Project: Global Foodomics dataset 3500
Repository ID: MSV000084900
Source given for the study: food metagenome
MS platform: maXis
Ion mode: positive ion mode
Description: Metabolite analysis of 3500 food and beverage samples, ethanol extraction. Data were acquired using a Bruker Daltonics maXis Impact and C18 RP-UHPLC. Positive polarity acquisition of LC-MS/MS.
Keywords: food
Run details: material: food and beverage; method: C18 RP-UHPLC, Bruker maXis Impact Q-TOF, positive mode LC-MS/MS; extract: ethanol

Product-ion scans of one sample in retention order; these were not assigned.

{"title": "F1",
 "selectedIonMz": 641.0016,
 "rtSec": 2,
 "moz": [582.0096,602.0269],
 "int": [32,100]}

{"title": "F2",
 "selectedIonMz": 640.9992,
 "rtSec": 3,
 "moz": [602.0195,622.0301],
 "int": [100,25]}

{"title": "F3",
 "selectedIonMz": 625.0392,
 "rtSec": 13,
 "moz": [393.9698,455.9875,475.9946,477.9894,540.0060,558.0173,622.0288,623.0312],
 "int": [3,2,2,5,11,3,100,17]}

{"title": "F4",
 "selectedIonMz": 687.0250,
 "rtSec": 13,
 "moz": [241.1287,249.0951,263.1133,271.0779,285.0938,286.0956,287.0533,301.0667,303.0643,327.1045,339.1045,357.1140,358.1192,425.1651,447.1462,448.1508,463.1208,533.1810,547.1986,548.1996,549.1608,563.1682],
 "int": [27,6,5,20,100,16,10,30,5,16,5,45,7,12,41,7,4,13,34,17,6,11]}

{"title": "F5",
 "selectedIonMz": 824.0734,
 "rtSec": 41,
 "moz": [203.0524,204.0567,205.0687,210.0510,365.1067,622.0432,644.0106,645.0158],
 "int": [100,9,11,4,3,3,30,8]}

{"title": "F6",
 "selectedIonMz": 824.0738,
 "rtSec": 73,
 "moz": [135.0012,156.1033,188.0707,203.0535,203.1404,204.1428,205.0705,205.0964,622.0297,623.0377,624.0251,644.0049,645.0154],
 "int": [2,2,31,42,7,3,6,15,100,9,2,21,4]}

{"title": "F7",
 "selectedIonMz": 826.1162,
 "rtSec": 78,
 "moz": [159.0931,188.0711,189.0731,203.0522,205.0735,205.0963,206.0985,540.0039,622.0281,623.0312,624.0338,644.0090,645.0096],
 "int": [2,28,2,24,2,11,3,2,100,18,3,11,3]}

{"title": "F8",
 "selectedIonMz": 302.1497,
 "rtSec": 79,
 "moz": [104.1066,122.0168,129.0257,138.0302,144.0302,146.0375,166.0429,169.0487,181.0494,182.0534,189.0552,211.0597,216.0645,217.0489,225.0762,251.0801,260.0662,261.0401,261.0743,262.0804,273.1152,275.1418],
 "int": [6,28,7,5,18,7,11,10,55,7,5,5,7,57,58,5,10,7,100,9,5,5]}

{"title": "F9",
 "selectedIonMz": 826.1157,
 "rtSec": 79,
 "moz": [135.0019,146.0604,188.0704,189.0740,203.0526,205.0651,205.0972,206.0994,249.0620,622.0286,623.0340,644.0107,645.0087],
 "int": [2,4,33,6,40,2,15,2,2,100,13,16,2]}

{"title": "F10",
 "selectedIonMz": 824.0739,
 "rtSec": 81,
 "moz": [135.0020,188.0706,203.0522,204.0600,205.0677,205.0949,622.0301,623.0308,644.0081,645.0090],
 "int": [18,15,100,6,11,25,76,7,42,5]}

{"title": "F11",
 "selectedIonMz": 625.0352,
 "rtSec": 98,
 "moz": [393.9715,455.9874,475.9934,477.9889,540.0062,558.0164,622.0285,623.0314],
 "int": [3,2,2,4,12,3,100,17]}

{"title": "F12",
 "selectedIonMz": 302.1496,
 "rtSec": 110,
 "moz": [122.0179,129.0253,144.0317,151.0388,155.0400,166.0480,167.0337,169.0465,173.0517,177.0536,181.0499,182.0543,188.0482,211.0587,217.0500,225.0758,231.0647,246.0530,260.0652,261.0761,262.0779,275.0914],
 "int": [33,65,19,31,10,10,62,16,28,14,73,13,10,30,23,96,21,42,15,100,14,49]}

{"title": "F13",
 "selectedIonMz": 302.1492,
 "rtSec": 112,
 "moz": [122.0194,129.0249,151.0397,153.0259,166.0429,167.0341,173.0518,181.0500,187.0363,188.0466,211.0589,217.0495,225.0739,231.0661,246.0513,249.0552,260.0676,261.0750,262.0779,273.1152,275.0904,276.0947],
 "int": [27,45,23,16,19,52,24,68,12,11,72,31,57,18,40,13,12,100,14,17,50,16]}

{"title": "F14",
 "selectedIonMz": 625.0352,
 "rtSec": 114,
 "moz": [393.9711,455.9881,475.9945,477.9906,540.0062,558.0180,622.0289,623.0317],
 "int": [2,2,2,4,11,4,100,18]}

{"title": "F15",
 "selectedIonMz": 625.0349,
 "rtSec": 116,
 "moz": [393.9702,455.9879,475.9943,477.9892,540.0067,558.0169,622.0288,623.0314],
 "int": [2,2,2,4,11,4,100,17]}

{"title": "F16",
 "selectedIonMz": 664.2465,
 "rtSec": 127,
 "moz": [121.0301,135.0032,220.1192,502.1947,503.2020,540.0067,558.0222,622.0303,623.0302,624.0373,664.2419],
 "int": [3,3,3,8,3,4,4,100,9,3,39]}

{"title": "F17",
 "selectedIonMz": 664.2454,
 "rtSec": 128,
 "moz": [148.0625,220.1176,502.1924,540.0071,622.0288,623.0284,664.2449],
 "int": [5,6,12,8,100,15,59]}

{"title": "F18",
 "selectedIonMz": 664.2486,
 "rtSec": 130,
 "moz": [148.0592,502.1916,540.0086,622.0283,623.0345,624.0268,664.2449],
 "int": [6,8,5,100,12,3,74]}

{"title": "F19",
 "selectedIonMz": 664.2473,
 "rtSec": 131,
 "moz": [148.0608,202.1153,220.1219,502.1949,540.0076,558.0110,622.0297,623.0284,664.2462],
 "int": [3,3,9,15,7,3,100,11,56]}

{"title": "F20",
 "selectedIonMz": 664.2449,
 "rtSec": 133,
 "moz": [134.9994,413.9723,502.2022,540.0029,622.0309,623.0321,624.0317,664.2500],
 "int": [3,3,4,4,100,7,3,33]}

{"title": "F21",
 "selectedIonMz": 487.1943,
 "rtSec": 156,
 "moz": [106.0301,148.0611,149.0644,202.1086,220.1191,221.1195,225.0205,250.0777,269.0476,382.1635,487.1928],
 "int": [5,36,4,12,23,6,5,4,28,5,100]}

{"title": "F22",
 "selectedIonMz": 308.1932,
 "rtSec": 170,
 "moz": [91.0514,119.0519,126.0674,129.1046,143.1180,145.0618,147.0425,148.0508,175.0396,179.0742,207.0660,213.0770,236.0725,251.0909,252.0956,288.2032],
 "int": [3,8,3,4,4,3,16,3,33,3,29,3,6,100,9,3]}

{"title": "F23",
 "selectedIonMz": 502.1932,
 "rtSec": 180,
 "moz": [121.0273,160.0616,202.1085,203.1108,220.1193,221.1219,502.1936],
 "int": [4,21,43,4,100,12,36]}

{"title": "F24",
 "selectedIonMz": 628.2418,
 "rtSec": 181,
 "moz": [97.0282,117.0002,119.0161,145.0480,161.0273,178.0880,195.0646,196.0669,225.0722,275.0899,281.0685,318.1616,318.6637,319.1642,330.1133,340.1433,341.1450,342.1405,488.2339,625.0352,626.0353,628.2397],
 "int": [3,9,9,6,16,5,48,5,3,9,19,100,30,10,6,65,12,7,3,15,4,64]}

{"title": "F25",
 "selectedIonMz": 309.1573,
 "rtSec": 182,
 "moz": [104.1068,129.0258,146.0356,151.0387,153.0522,169.0503,173.0520,181.0496,182.0522,188.0463,214.0617,225.0754,226.0789,231.0652,232.0694,242.0575,260.0676,261.0679,263.0716,275.0914,276.0945,280.1223],
 "int": [3,39,5,21,4,5,23,62,7,4,3,77,9,27,6,6,16,3,4,100,14,7]}

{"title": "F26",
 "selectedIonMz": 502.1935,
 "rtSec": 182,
 "moz": [121.0282,160.0621,202.1088,203.1106,220.1195,221.1218,502.1938],
 "int": [2,27,46,4,100,11,34]}

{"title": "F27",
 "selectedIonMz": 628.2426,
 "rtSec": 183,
 "moz": [104.1067,116.9999,119.0152,127.0367,145.0476,161.0243,178.0908,195.0653,196.0667,245.0475,281.0695,318.1659,320.1502,340.1413,341.1470,342.1436,466.2332,558.2325,559.2426,622.0394,625.0376,628.2418],
 "int": [7,11,26,6,8,28,8,79,9,7,38,13,9,94,20,5,9,12,5,5,13,100]}

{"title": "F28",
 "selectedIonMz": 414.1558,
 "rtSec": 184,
 "moz": [99.0447,107.0486,129.0717,130.0315,131.0843,136.0640,147.0831,149.0968,235.1323,236.1363,257.1151,275.1252,276.1297,277.1373,280.0812,280.1910,302.1718,355.0829,414.1551],
 "int": [3,6,2,4,3,2,3,5,21,3,3,100,15,6,4,5,2,5,53]}

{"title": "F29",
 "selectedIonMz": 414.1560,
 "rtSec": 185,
 "moz": [99.0443,107.0500,131.0858,147.0805,149.0964,213.0856,235.1324,236.1367,257.1136,275.1253,276.1292,280.1917,294.2071,355.0817,414.1548],
 "int": [4,3,2,3,5,2,18,2,2,100,12,5,2,4,46]}

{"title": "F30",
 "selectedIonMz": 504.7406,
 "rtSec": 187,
 "moz": [121.0284,148.0623,151.0391,173.0519,181.0489,202.1097,203.0892,220.1189,225.0758,226.0793,235.1335,253.1446,275.0913,276.0956,280.1220,309.1565,310.1612,312.2166,334.1659,427.1364,502.1934,503.1975],
 "int": [5,22,9,34,15,7,6,22,91,12,5,5,95,17,79,100,9,9,10,7,78,22]}

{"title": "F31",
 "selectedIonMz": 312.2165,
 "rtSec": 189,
 "moz": [104.1069,129.0258,146.0355,151.0389,153.0536,169.0499,173.0514,181.0495,182.0529,183.0533,188.0460,225.0754,226.0789,231.0648,232.0692,242.0577,260.0681,261.0711,275.0914,276.0946,277.0974,280.1216],
 "int": [8,41,7,22,8,7,18,100,38,9,9,77,44,45,25,11,26,16,93,74,12,22]}

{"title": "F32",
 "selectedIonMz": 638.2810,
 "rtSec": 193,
 "moz": [177.0541,221.0810,222.0845,579.2064,580.2080,638.2799],
 "int": [4,100,14,18,6,15]}

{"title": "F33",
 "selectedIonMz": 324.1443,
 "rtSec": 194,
 "moz": [133.0303,137.0585,150.0328,165.0543,166.0585,167.0677,193.0499,194.0541,195.0560,265.0720,324.1431],
 "int": [5,3,4,20,2,2,100,9,3,5,10]}

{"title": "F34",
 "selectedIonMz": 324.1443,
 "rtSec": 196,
 "moz": [133.0288,137.0586,150.0299,165.0541,181.0483,193.0496,194.0537,195.0582,237.0740,265.0718,324.1438],
 "int": [6,4,7,21,3,100,12,2,5,3,10]}

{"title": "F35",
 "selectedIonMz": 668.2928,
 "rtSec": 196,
 "moz": [135.0002,145.0240,161.0272,177.0555,221.0808,222.0823,223.0841,340.1458,602.0414,609.2156,610.2296,622.0268,668.2899],
 "int": [3,2,3,5,100,9,3,5,2,21,10,19,29]}

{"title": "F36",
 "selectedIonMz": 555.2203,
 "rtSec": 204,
 "moz": [136.0622,146.0605,148.0610,160.0598,202.1093,203.1078,220.1197,221.1201,314.2339,326.1296,476.2857,477.2896,555.2189],
 "int": [3,12,28,3,12,3,31,4,7,2,19,3,100]}

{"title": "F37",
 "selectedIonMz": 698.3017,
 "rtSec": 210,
 "moz": [207.0617,233.0795,251.0913,252.0948,253.0967,508.1782,639.2286,640.2307,698.2985],
 "int": [2,4,100,13,2,4,8,3,28]}

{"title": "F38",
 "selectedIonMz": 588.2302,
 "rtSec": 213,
 "moz": [160.0609,175.0372,202.1092,203.1108,207.0672,220.1197,221.0801,221.1205,262.1304,382.1716,558.0227,588.2293],
 "int": [11,4,37,4,5,100,3,15,2,8,3,49]}

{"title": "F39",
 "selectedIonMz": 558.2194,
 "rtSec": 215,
 "moz": [136.0591,145.0290,148.0613,149.0640,177.0532,178.0599,202.1100,203.1101,212.1026,220.1192,221.1163,243.1105,290.1637,306.1469,382.1740,383.1719,418.6538,486.2051,499.1807,500.1928,556.2392,558.2183],
 "int": [3,5,33,3,16,3,6,2,3,32,2,2,3,6,42,8,2,2,5,3,17,100]}

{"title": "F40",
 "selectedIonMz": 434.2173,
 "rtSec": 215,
 "moz": [87.0439,113.0214,129.1050,136.0756,146.1159,148.0623,181.0481,195.0651,196.0688,207.0647,220.1216,251.0885,288.2071,434.2165],
 "int": [14,3,3,5,6,4,3,100,13,3,7,5,3,10]}

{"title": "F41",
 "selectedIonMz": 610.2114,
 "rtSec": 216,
 "moz": [129.1015,157.0988,182.0440,185.0911,199.0421,215.1055,221.0808,222.0801,224.0932,242.0999,251.0879,254.1121,276.1511,292.1649,302.1490,373.1732,373.2057,404.1560,458.1808,550.1968,608.2798,610.2097],
 "int": [6,4,3,7,9,2,20,2,6,3,2,2,2,3,2,2,4,2,3,2,3,100]}

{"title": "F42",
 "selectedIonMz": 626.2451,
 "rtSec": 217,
 "moz": [476.9966,478.9931,540.0067,541.0075,542.0090,559.0140,622.0294,623.0317,624.0327],
 "int": [2,4,3,11,2,3,8,100,26]}

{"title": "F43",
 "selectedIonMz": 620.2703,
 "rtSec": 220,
 "moz": [289.9433,331.9548,351.9597,369.1324,381.1340,382.1366,393.9698,399.1430,413.9771,415.9729,455.9875,475.9940,477.9897,531.1855,540.0063,541.0110,543.1868,544.1885,558.0181,561.1964,562.2004,620.2715],
 "int": [6,10,8,7,68,18,19,18,12,14,18,19,34,9,100,11,32,11,28,82,28,26]}

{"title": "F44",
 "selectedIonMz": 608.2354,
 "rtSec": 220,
 "moz": [148.0618,177.0529,199.0398,202.1068,220.1201,221.0799,224.0866,230.1414,235.1466,263.1016,382.1726,502.1930,503.1973,504.1964,608.2361],
 "int": [22,2,3,5,11,7,2,2,2,2,3,70,15,8,100]}

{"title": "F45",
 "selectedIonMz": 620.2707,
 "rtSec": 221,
 "moz": [331.9528,351.9601,369.1343,381.1341,382.1378,393.9711,399.1440,413.9784,415.9728,455.9879,457.9825,475.9932,477.9900,531.1850,540.0059,541.0074,543.1859,544.1892,558.0166,561.1971,562.1999,620.2704],
 "int": [11,7,6,65,15,22,17,13,14,19,8,19,37,7,100,11,28,10,36,55,19,46]}

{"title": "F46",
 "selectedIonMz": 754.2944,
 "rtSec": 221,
 "moz": [135.0003,148.0613,149.0588,177.0560,186.0858,204.1223,220.1174,322.1535,382.1700,383.1649,556.2073,557.2094,558.2172,586.3348,622.0305,706.2640,707.2808,736.2733,752.2862,754.2934],
 "int": [6,10,3,7,4,5,5,3,25,3,6,15,5,3,3,3,4,3,3,100]}

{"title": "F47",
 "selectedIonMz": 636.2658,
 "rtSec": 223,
 "moz": [151.0394,221.0807,222.0841,251.0912,297.1530,300.1906,371.2271,415.1373,453.5252,540.0096,561.2770,577.1895,578.1984,579.2001,600.3867,602.0217,636.2633],
 "int": [7,52,10,11,4,7,5,9,5,4,5,100,33,15,4,8,26]}

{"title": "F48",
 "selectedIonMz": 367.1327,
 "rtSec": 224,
 "moz": [112.1118,148.0217,176.0151,178.0628,186.0118,193.0174,204.0130,206.0566,208.0422,218.0544,232.0061,233.0094,236.0386,237.0217,238.0275,249.0766,250.0850,264.0314,281.0479,308.0581,309.0616,367.1334],
 "int": [4,2,5,10,2,3,3,4,3,2,25,5,11,5,2,5,4,3,2,100,14,8]}

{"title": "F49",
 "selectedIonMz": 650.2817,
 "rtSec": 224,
 "moz": [70.0639,184.0754,198.1267,221.0812,226.1202,227.1154,263.0927,339.1219,399.1463,411.1435,412.1454,429.1548,430.1574,431.1352,448.2233,449.2218,561.1981,573.1892,591.2064,592.2085,593.1825,650.2801],
 "int": [6,6,9,8,16,7,20,6,11,100,24,50,17,6,7,34,7,11,68,28,14,68]}

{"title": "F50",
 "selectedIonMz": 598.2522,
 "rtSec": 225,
 "moz": [107.0477,150.0809,153.0531,192.1250,193.0876,210.1325,211.1422,216.1203,235.0969,263.0943,269.1387,293.0837,298.1641,316.1784,317.1807,382.1830,411.1145,415.0879,493.2132,596.2175,598.2491],
 "int": [6,12,9,59,6,7,13,10,6,8,23,6,36,43,16,7,6,8,6,13,100]}

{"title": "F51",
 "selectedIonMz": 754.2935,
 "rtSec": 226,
 "moz": [136.0566,148.0622,177.0556,179.0664,202.1084,204.1209,220.1197,221.1213,336.1603,382.1734,383.1750,414.1041,499.2613,556.2101,557.2149,558.2290,622.0309,706.2657,707.2732,736.2817,737.2799,754.2943],
 "int": [1,6,7,1,2,1,5,2,1,29,7,1,1,1,2,2,2,10,6,5,3,100]}

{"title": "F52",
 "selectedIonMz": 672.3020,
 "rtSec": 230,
 "moz": [107.0490,129.1044,145.0338,169.0476,177.0551,221.0808,222.0833,251.0895,333.1404,362.1787,362.6778,363.1791,422.1315,499.1613,613.2259,672.3072],
 "int": [10,5,4,6,5,100,15,16,5,53,20,8,6,5,13,13]}

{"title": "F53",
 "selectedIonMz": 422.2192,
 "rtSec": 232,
 "moz": [107.0475,121.0504,148.0617,151.0959,175.0398,202.1071,207.0673,207.1251,209.1275,210.1327,213.0769,214.0863,222.1357,242.1032,243.1128,272.1139,272.1524,314.1608,315.1695,316.1753,317.1801,422.2174],
 "int": [7,3,20,3,3,7,8,3,13,11,3,7,7,3,7,5,3,19,100,43,6,35]}

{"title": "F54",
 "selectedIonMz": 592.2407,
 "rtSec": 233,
 "moz": [105.0324,110.0719,129.1044,148.0624,149.0640,202.1084,220.1197,221.0811,221.1245,326.1634,400.0281,486.1978,487.1978,488.1980,592.2395],
 "int": [4,2,2,14,3,3,23,2,5,6,2,76,20,5,100]}

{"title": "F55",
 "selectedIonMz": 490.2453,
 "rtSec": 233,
 "moz": [86.0972,136.0780,145.0257,162.0725,177.0542,187.0735,201.1252,221.0810,222.0844,225.0789,226.0858,229.1550,242.1495,251.0902,266.0977,275.0917,370.2112,429.1199,429.1539,430.1552,431.1614],
 "int": [3,4,2,3,20,4,3,100,17,8,3,7,3,5,2,3,2,3,5,3,4]}

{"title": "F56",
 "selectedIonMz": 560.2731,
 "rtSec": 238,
 "moz": [151.0390,159.0425,161.0950,177.0899,195.0662,205.1228,215.0677,263.0916,279.0892,323.1125,325.1660,371.1132,391.1160,403.1134,421.1275,450.1931,487.1639,501.1957,502.2029,515.1880,516.1883,560.2670],
 "int": [8,9,21,9,7,14,7,9,10,35,17,7,13,19,21,7,8,52,9,100,32,23]}

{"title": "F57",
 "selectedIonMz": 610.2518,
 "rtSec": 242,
 "moz": [107.0489,110.0717,184.0738,191.0924,192.1252,218.0980,220.1192,221.1234,238.1301,239.1305,251.1001,255.1143,298.1645,299.1733,326.1639,344.1736,345.1740,487.1595,504.2101,505.2073,608.3061,610.2552],
 "int": [5,3,4,11,41,2,100,11,62,9,4,3,4,3,6,41,5,3,30,7,3,74]}

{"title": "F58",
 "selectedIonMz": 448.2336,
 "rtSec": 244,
 "moz": [120.0803,129.1024,162.0903,182.0570,197.0810,198.0839,284.1018,448.2370],
 "int": [13,5,2,6,100,11,2,3]}

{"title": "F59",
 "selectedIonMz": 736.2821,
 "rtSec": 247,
 "moz": [135.0034,137.0608,148.0629,201.0562,202.1087,220.1191,221.1187,305.0800,325.1064,337.1075,338.1061,382.1711,383.1752,622.0317,644.0070,706.2695,707.2842,718.2754,736.2823],
 "int": [3,3,10,4,4,18,2,5,3,13,2,55,14,2,2,4,2,1,100]}

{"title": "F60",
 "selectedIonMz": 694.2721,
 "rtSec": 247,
 "moz": [107.0486,135.0012,148.0609,160.0611,202.1074,207.0655,220.1201,257.1278,382.1721,383.1765,588.2328,589.2368,613.2737,694.2719],
 "int": [4,3,10,2,7,14,20,2,41,8,5,2,2,100]}

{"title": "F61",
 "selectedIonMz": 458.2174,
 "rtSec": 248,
 "moz": [137.0604,161.0598,162.0665,245.0967,262.0998,277.0859,277.1222,290.0951,291.1004,294.0889,307.0977,309.1131,349.1071,366.1099,369.1327,370.1363,381.1334,382.1371,383.1407,399.1440,400.1483,458.2169],
 "int": [3,3,3,3,3,5,3,3,3,3,3,9,3,7,25,7,100,27,3,36,10,6]}

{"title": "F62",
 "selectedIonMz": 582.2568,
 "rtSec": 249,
 "moz": [145.0278,177.0557,192.1251,221.0809,222.0841,298.1665,316.1783,523.1954,582.2614],
 "int": [2,6,4,100,13,2,3,5,12]}

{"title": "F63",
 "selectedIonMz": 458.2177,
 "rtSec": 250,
 "moz": [137.0605,161.0594,162.0659,245.0964,273.0913,277.0855,277.1225,290.0940,291.1016,294.0900,305.1201,309.1119,337.1070,349.1062,366.1090,369.1340,370.1377,381.1333,382.1370,383.1382,399.1431,400.1484],
 "int": [4,4,3,5,3,8,5,5,6,4,3,10,3,5,9,31,9,100,30,4,27,7]}
